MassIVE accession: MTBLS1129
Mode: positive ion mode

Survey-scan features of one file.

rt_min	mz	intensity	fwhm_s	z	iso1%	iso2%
2.52	352.208	6.1e4	2	2	35	-
2.53	765.368	5.7e5	2	2	76	-
2.53	523.234	2.9e5	2	3	76	-
2.53	392.928	1.8e5	2	-	-	-
2.53	517.911	7.0e4	2	3	87	-
2.53	510.585	3.2e6	2	3	81	-
2.53	392.678	2.2e5	2	2	35	-
2.53	784.347	7.9e4	3	2	69	-
2.53	776.361	4.7e4	2	2	78	-
2.54	396.872	2.9e5	2	3	58	-
2.54	594.803	7.9e4	2	2	61	-
2.54	535.881	3.9e4	2	3	106	-
2.54	588.527	7.4e4	2	2	81	-
2.55	588.776	8.5e4	2	2	36	-
2.56	349.184	5.1e4	2	-	-	-
2.56	481.222	5.8e4	2	2	47	-
2.57	547.760	7.7e4	2	2	62	-
2.59	583.278	1.0e5	2	2	52	-
2.60	456.233	5.1e4	2	-	-	-
2.60	709.937	5.3e4	2	-	-	-
2.60	709.796	3.9e4	2	-	-	-
2.61	652.804	1.0e5	2	2	59	-
2.61	710.079	5.0e4	2	-	-	-
2.61	316.212	2.7e5	2	1	13	-
2.62	516.776	4.1e4	2	2	51	-
2.63	383.899	4.9e4	1	3	61	-
2.63	351.701	5.6e4	3	2	35	-
2.64	725.399	6.8e4	2	2	75	-
2.64	483.936	5.5e4	2	3	71	-
2.64	363.207	4.3e4	2	2	38	-
2.64	350.113	1.3e5	2	2	28	-
2.67	519.764	5.4e4	2	2	54	-
2.68	687.319	3.0e5	2	2	64	-
2.68	471.198	5.8e4	2	3	73	-
2.69	543.616	1.8e5	2	3	84	-
2.69	589.273	6.8e4	2	2	51	-
2.70	541.286	2.4e5	2	2	55	-
2.72	546.291	7.9e4	2	2	53	-
2.73	622.799	1.2e5	2	2	62	-
2.73	394.874	5.0e4	2	3	62	-
2.75	263.138	4.1e4	2	-	-	-
2.76	343.539	2.4e5	2	3	52	-
2.76	514.805	1.0e5	2	2	53	-
2.78	397.227	2.6e5	2	2	36	-
2.78	248.223	8.1e4	2	-	-	-
2.78	442.926	4.0e4	2	3	75	-
2.80	501.286	7.0e5	2	2	49	-
2.80	347.175	1.1e5	2	3	56	-
2.80	462.256	4.4e4	2	1	20	-
2.80	512.274	4.1e4	2	2	61	-
2.80	520.757	4.1e4	2	-	-	-
2.81	530.756	8.7e4	2	2	71	-
2.81	703.359	6.2e4	2	1	31	-
2.81	774.395	5.8e4	2	-	-	-
2.81	406.676	5.4e4	2	2	37	-
2.82	371.160	6.7e4	2	2	32	-
2.84	235.181	5.3e4	2	1	12	-
2.84	376.560	5.3e4	2	3	53	-
2.85	564.337	4.8e4	2	2	62	-
2.85	441.270	4.0e4	2	2	46	-
2.86	712.327	1.2e5	2	3	103	-
2.86	541.750	9.2e4	2	2	51	-
2.86	565.605	4.9e4	2	3	90	-
2.87	393.204	1.9e6	2	2	34	-
2.87	523.932	9.4e5	2	3	91	-
2.87	393.955	1.7e5	2	-	-	-
2.87	785.391	1.6e5	2	2	92	-
2.87	402.690	1.2e5	2	2	41	-
2.87	402.941	9.7e4	1	-	-	-
2.87	536.583	9.0e4	2	3	97	-
2.88	393.456	1.6e6	2	-	-	-
2.88	520.803	2.0e5	2	2	52	-
2.88	474.908	1.1e5	2	3	77	-
2.88	536.915	8.1e4	2	3	50	-
2.88	786.392	6.2e4	3	1	8	-
2.89	470.229	4.8e4	2	3	58	-
2.93	873.464	1.6e5	2	1	36	8
2.93	456.211	9.2e4	2	2	42	-
2.93	437.238	9.0e4	2	2	41	-
2.93	304.479	5.3e4	2	3	45	-
2.93	564.319	6.7e4	2	2	53	-
2.94	441.271	5.5e4	3	2	51	-
2.95	599.852	2.9e5	2	2	57	-
2.95	400.243	2.9e5	2	3	66	-
2.95	610.845	1.7e5	2	2	63	-
2.95	514.806	1.3e5	2	2	63	-
2.95	412.888	4.2e4	2	3	63	-
2.95	448.211	2.0e5	2	3	70	-
2.95	671.811	5.3e4	2	2	80	-
2.95	434.219	5.0e4	2	-	-	-
2.95	433.969	4.7e4	3	2	52	-
2.96	529.401	9.8e5	2	1	27	4
2.96	265.206	3.1e5	2	2	30	-
2.96	529.634	4.0e4	2	-	-	-
2.99	459.482	5.8e5	2	1	2	-
2.99	459.230	5.6e5	2	2	50	-
2.99	611.968	2.3e5	2	3	105	-
2.99	459.982	1.1e5	2	-	-	-
2.99	468.968	5.2e4	2	-	-	-
2.99	468.714	5.2e4	2	2	68	-
3.00	436.754	1.1e5	2	2	55	-
3.02	214.918	1.2e6	1	-	-	-
3.02	84.959	1.0e6	1	-	-	-
3.02	344.877	2.2e5	2	-	-	-
3.02	232.928	1.1e5	1	-	-	-
3.02	279.095	6.4e4	2	1	15	-
3.03	594.821	6.0e4	2	2	57	-
3.06	536.305	4.5e4	2	-	-	-
3.08	481.235	4.8e5	2	3	81	-
3.08	721.349	1.4e5	2	2	81	-
3.08	493.883	6.5e4	2	3	85	-
3.08	370.665	5.3e4	2	2	35	-
3.08	662.806	4.9e4	2	2	64	-
3.08	370.917	4.3e4	2	-	-	-
3.08	505.767	4.1e4	2	2	43	-
3.09	595.318	2.6e5	2	2	59	-
3.09	409.865	6.9e4	2	3	63	-
3.10	590.823	1.7e5	2	2	56	-
3.11	651.322	4.2e4	2	3	108	-
3.12	470.761	8.9e5	2	2	51	-
3.12	326.827	8.1e4	2	3	50	-
3.12	489.733	6.5e4	2	2	51	-
3.12	940.510	5.8e4	2	1	46	14
3.12	680.359	4.4e4	2	1	35	7
3.12	470.983	4.0e4	2	-	-	-
3.14	713.687	5.5e4	2	3	101	-
3.15	711.028	9.5e4	2	3	110	-
3.15	543.262	4.1e4	2	-	-	-
3.17	182.191	1.2e5	2	1	13	-
3.18	569.273	7.7e4	2	3	91	-
3.30	299.111	4.9e4	2	1	12	-
3.31	406.653	5.1e4	2	2	34	-
3.32	987.734	7.9e4	3	-	-	-
3.33	987.723	7.3e4	2	1	12	-
3.33	987.476	7.1e4	2	2	81	-
3.35	536.284	8.3e4	2	2	59	-
3.35	678.849	7.0e4	2	2	76	-
3.36	490.277	5.2e4	2	2	47	-
3.42	812.416	4.3e4	2	1	39	14
3.48	284.123	1.3e5	3	1	15	5
3.52	214.918	1.1e6	1	-	-	-
3.52	84.959	9.2e5	1	-	-	-
3.52	344.877	2.0e5	2	-	-	-
3.52	232.928	1.0e5	1	-	-	-
3.52	279.094	5.7e4	1	-	-	-
3.52	298.043	5.6e4	2	-	-	-
3.54	218.212	7.6e4	2	1	11	-
3.54	171.150	4.3e4	2	-	-	-
3.55	712.051	7.0e4	2	3	120	-
3.62	233.077	8.0e4	3	1	11	-
3.64	97.992	4.3e4	126	-	-	-
3.79	385.147	4.0e4	2	1	14	-
4.01	214.918	1.1e6	1	-	-	-
4.01	84.959	9.3e5	1	-	-	-
4.01	344.877	2.0e5	2	-	-	-
4.01	232.928	9.9e4	2	-	-	-
4.01	279.094	5.8e4	1	-	-	-
4.01	298.043	4.7e4	1	-	-	-
4.21	471.183	5.8e4	2	1	18	-
4.27	246.241	1.3e5	2	1	13	-
4.27	435.167	1.2e5	3	1	17	49
4.28	187.127	6.6e4	3	1	10	4
4.31	261.110	4.6e4	3	-	-	-
4.40	261.110	1.4e5	3	1	12	-
4.51	214.918	1.1e6	1	1	4	-
4.51	84.959	9.7e5	1	-	-	-
4.51	344.877	1.9e5	2	-	-	-
4.51	232.928	9.6e4	2	-	-	-
4.51	279.094	5.1e4	2	-	-	-
4.51	298.043	4.8e4	1	-	-	-
4.66	158.154	1.1e5	3	1	9	-
4.83	355.263	1.7e5	3	1	19	4
4.83	373.273	5.0e4	3	1	22	3
4.89	274.273	4.2e5	3	1	13	1
4.92	230.246	4.3e4	2	1	14	-
4.95	290.270	9.1e4	2	1	15	-
5.01	214.918	1.1e6	1	1	4	-
5.01	84.959	9.5e5	1	-	-	-
5.01	344.877	2.0e5	2	-	-	-
5.01	232.928	1.0e5	1	-	-	-
5.01	279.095	5.8e4	2	-	-	-
5.01	298.043	4.4e4	1	-	-	-
5.02	125.987	1.8e5	108	1	3	-
5.11	242.285	2.3e5	2	1	12	-
5.32	280.263	8.6e4	3	1	15	-
5.32	387.323	5.5e4	3	1	19	3
5.45	459.249	6.9e5	3	1	17	2
5.45	475.221	1.3e5	3	1	20	8
5.47	413.337	7.2e4	3	1	22	3
5.49	302.305	3.9e4	3	1	18	-
5.51	214.918	1.0e6	1	1	4	-
5.51	84.959	8.9e5	1	-	-	-
5.51	232.928	9.3e4	1	-	-	-
5.51	279.094	5.0e4	1	1	5	-
5.61	354.284	8.8e4	3	1	15	2
5.61	359.239	7.2e4	3	1	15	4
5.62	337.105	1.1e5	3	1	14	2
5.62	468.309	6.5e4	3	1	20	3
5.64	263.201	1.2e5	3	1	15	2
5.71	282.281	6.0e5	3	1	14	-
5.71	300.288	5.0e4	3	1	18	-
5.73	289.139	4.7e4	3	1	14	-
5.74	289.143	5.0e4	3	1	13	-
5.80	494.326	2.8e5	5	1	20	3
5.80	372.311	7.2e4	3	1	19	-
5.80	266.641	5.5e4	5	2	25	-
5.84	299.218	9.2e4	3	1	13	-
5.91	520.341	2.1e5	3	1	20	3
5.91	279.647	4.6e4	3	2	26	-
5.96	482.326	1.1e5	3	1	19	3
5.97	398.326	5.5e4	3	1	22	5
5.98	568.341	8.1e4	3	1	28	5
5.99	478.294	2.9e5	3	1	19	3
5.99	502.293	9.5e4	3	1	19	-
6.01	214.918	1.0e6	1	-	-	-
6.01	84.959	8.8e5	1	-	-	-
6.01	344.877	1.8e5	1	-	-	-
6.01	232.928	9.4e4	2	-	-	-
6.01	279.094	5.0e4	1	-	-	-
6.02	542.324	6.1e5	2	1	19	-
6.02	544.338	2.0e5	3	1	21	3
6.02	520.341	2.9e6	3	1	25	3
6.02	279.650	5.3e5	3	2	23	-
6.02	104.108	1.4e5	5	1	4	-
6.02	520.572	1.4e5	3	1	19	-
6.02	604.293	8.3e4	3	1	27	6
6.02	520.752	4.9e4	3	1	27	-
6.02	539.313	4.7e4	2	2	55	-
6.11	424.342	8.4e4	3	1	22	4
6.12	508.341	4.4e4	3	1	27	-
6.13	508.336	4.7e4	4	1	25	-
6.14	454.295	1.2e5	3	1	18	2
6.14	313.276	1.0e5	3	1	17	2
6.16	462.298	1.2e5	3	1	19	3
6.17	496.344	2.4e6	3	1	21	2
6.17	518.322	6.7e5	3	1	18	-
6.17	267.648	3.3e5	3	2	22	-
6.17	496.567	1.2e5	3	1	16	-
6.17	104.108	1.0e5	5	1	5	-
6.17	184.073	4.8e4	3	-	-	-
6.17	496.745	3.9e4	3	1	13	-
6.17	580.292	8.1e4	3	1	25	5
6.23	478.321	8.0e4	3	1	30	-
6.25	269.210	6.2e4	3	1	15	-
6.26	546.355	6.8e4	3	1	24	4
6.26	752.513	5.9e4	3	1	35	9
6.27	492.241	1.3e5	2	1	15	-
6.27	454.295	2.6e6	3	1	17	2
6.27	436.282	2.4e5	3	1	17	2
6.27	476.274	2.2e5	3	1	18	-
6.27	246.626	2.2e5	3	2	18	-
6.27	708.487	1.3e5	3	1	31	7
6.27	454.509	1.2e5	3	1	13	-
6.27	449.198	1.0e5	3	1	17	3
6.27	473.268	5.7e4	2	2	42	-
6.27	454.679	4.2e4	2	1	24	-
6.28	366.336	5.2e4	3	1	22	-
6.29	494.290	3.1e5	3	2	45	-
6.29	664.462	1.6e5	4	1	31	6
6.29	313.276	1.2e5	2	1	20	3
6.29	987.569	8.6e4	3	1	46	14
6.29	669.418	5.4e4	3	1	30	7
6.31	497.347	5.4e6	4	1	17	2
6.31	518.322	2.4e6	5	1	19	-
6.31	496.567	1.8e6	3	1	16	-
6.31	991.667	1.3e6	2	1	45	10
6.31	496.854	4.6e5	3	-	-	-
6.31	497.858	3.0e5	3	-	-	-
6.31	478.330	2.8e5	3	1	20	-
6.31	497.749	2.1e5	3	-	-	-
6.31	497.960	1.9e5	3	-	-	-
6.31	459.248	1.1e5	5	-	-	-
6.31	496.973	7.3e4	3	-	-	-
6.31	498.109	6.4e4	3	-	-	-
6.31	499.211	5.5e4	3	-	-	-
6.31	991.989	4.7e4	2	1	19	6
6.31	267.648	1.8e6	4	2	22	-
6.31	515.317	1.5e6	3	2	47	-
6.31	599.439	4.9e5	2	1	22	3
6.31	762.981	3.6e5	3	2	79	-
6.31	507.322	1.6e5	3	2	53	-
6.31	534.296	1.6e5	5	1	19	8
6.31	518.555	9.6e4	5	-	-	-
6.31	276.650	9.5e4	5	-	-	-
6.31	268.656	8.9e4	4	2	21	-
6.31	625.393	6.1e4	4	1	28	6
6.31	526.302	6.0e4	4	2	53	-
6.31	356.529	5.4e4	4	3	53	-
6.31	515.545	5.2e4	3	-	-	-
6.31	280.174	4.8e4	4	-	-	-
6.31	754.991	4.5e4	3	2	102	-
6.31	524.302	4.4e4	3	2	37	-
6.32	496.347	8.5e6	5	-	-	-
6.32	339.288	8.7e4	4	1	20	-
6.32	184.074	5.7e4	5	-	-	-
6.32	496.741	4.5e5	4	-	-	-
6.32	580.292	2.5e5	5	-	-	-
6.32	620.435	2.1e5	5	1	27	5
6.32	480.310	1.3e5	3	-	-	-
6.33	520.327	5.2e4	5	-	-	-
6.34	576.412	3.2e5	4	1	23	4
6.34	581.367	7.0e4	3	1	29	5
6.34	309.622	5.0e4	6	2	34	-
6.34	522.358	8.7e5	3	1	19	-
6.35	280.657	9.5e4	3	2	28	-
6.35	528.320	4.9e4	3	2	55	-
6.35	400.345	1.1e6	3	1	18	2
6.35	532.387	3.5e5	4	1	21	-
6.35	544.338	1.3e5	3	1	19	-
6.35	537.339	9.2e4	4	1	25	-
6.35	400.546	5.2e4	3	1	12	-
6.36	104.108	1.3e5	11	1	4	-
6.36	488.357	2.3e5	4	1	21	3
6.36	493.315	1.6e5	4	-	-	-
6.37	449.289	1.7e5	4	1	23	3
6.37	444.332	1.1e5	4	1	21	3
6.38	405.261	1.6e5	4	1	17	2
6.38	361.235	1.0e5	3	1	18	-
6.39	125.986	1.0e5	5	1	3	-
6.43	259.634	2.2e5	3	2	21	-
6.43	475.213	1.9e5	3	-	-	-
6.43	518.258	1.5e5	2	1	17	-
6.43	260.133	4.7e4	3	-	-	-
6.44	502.292	3.4e5	3	1	18	-
6.44	480.531	1.7e5	3	1	20	-
6.44	480.705	6.3e4	3	1	20	-
6.44	480.817	4.4e4	3	1	47	-
6.44	480.310	3.4e6	4	1	24	3
6.44	426.359	8.9e5	3	1	21	2
6.44	462.298	2.6e5	3	1	16	2
6.44	339.289	2.1e5	3	1	17	-
6.44	546.344	4.2e4	7	-	-	-
6.45	520.308	1.6e5	3	2	45	-
6.45	426.566	4.2e4	3	1	10	-
6.46	478.277	1.0e5	3	2	43	-
6.46	955.544	5.4e4	3	1	44	16
6.47	522.362	6.9e6	4	-	-	-
6.47	523.361	4.0e6	3	1	15	2
6.47	522.589	8.4e5	3	1	16	-
6.47	280.657	8.0e5	5	2	22	-
6.47	522.768	3.0e5	3	-	-	-
6.47	522.883	2.2e5	3	-	-	-
6.47	541.329	1.6e5	3	2	53	-
6.47	523.885	1.4e5	3	-	-	-
6.47	523.777	1.2e5	3	-	-	-
6.47	524.025	8.2e4	3	-	-	-
6.47	272.669	6.3e4	4	2	37	-
6.47	438.301	5.5e6	5	1	31	5
6.47	460.281	4.6e5	4	1	16	-
6.47	438.511	4.3e5	4	1	19	-
6.47	499.302	3.7e5	2	2	45	-
6.47	438.678	1.6e5	4	1	43	-
6.47	504.345	1.2e5	4	1	22	-
6.47	606.308	7.3e4	5	1	26	5
6.47	997.583	6.3e4	3	-	-	-
6.47	439.794	4.7e4	3	-	-	-
6.47	420.287	4.6e4	3	1	20	-
6.47	491.311	4.0e4	3	2	61	-
6.48	482.359	2.0e5	4	1	21	3
6.48	457.274	1.4e5	3	2	42	-
6.48	438.782	1.1e5	3	-	-	-
6.48	266.284	1.0e5	3	1	19	-
6.48	913.530	5.0e4	3	1	43	16
6.48	238.627	2.7e5	4	2	18	-
6.48	433.202	1.7e5	4	1	17	-
6.48	560.311	8.7e4	6	1	21	-
6.49	476.247	1.4e5	4	1	16	-
6.49	485.265	5.3e4	6	1	22	-
6.49	544.337	1.9e6	6	1	18	-
6.50	544.576	6.3e4	6	1	3	-
6.51	214.918	9.7e5	1	-	-	-
6.51	84.959	8.5e5	1	-	-	-
6.52	502.305	7.6e4	2	-	-	-
6.52	522.355	2.9e6	3	-	-	-
6.55	383.204	2.4e5	3	1	14	2
6.55	342.338	4.8e4	3	1	22	-
6.56	452.373	4.1e4	4	1	27	5
6.58	510.356	1.2e5	5	1	21	-
6.58	524.297	3.9e4	6	1	25	-
6.60	440.409	4.6e4	3	1	28	4
6.61	414.356	3.9e4	3	1	24	5
6.62	464.315	3.7e6	5	1	25	5
6.62	483.288	6.6e4	3	2	48	-
6.62	486.297	2.7e5	4	1	18	-
6.62	464.533	2.1e5	4	1	16	-
6.62	459.219	2.1e5	4	1	16	5
6.62	251.636	1.7e5	4	2	22	-
6.62	502.264	1.4e5	4	1	19	5
6.62	464.705	8.3e4	4	1	31	-
6.62	464.814	6.1e4	3	1	42	-
6.62	292.300	3.9e4	4	1	21	-
6.63	508.377	2.1e5	3	1	20	-
6.63	530.359	8.2e4	3	1	21	-
6.63	548.372	2.2e5	3	1	24	4
6.63	570.353	1.4e5	3	1	25	4
6.64	506.357	4.4e4	3	1	22	-
6.64	368.352	2.9e5	3	1	20	2
6.65	468.310	1.8e5	3	1	14	2
6.66	532.340	1.2e5	4	1	22	-
6.67	510.354	6.4e5	3	1	18	2
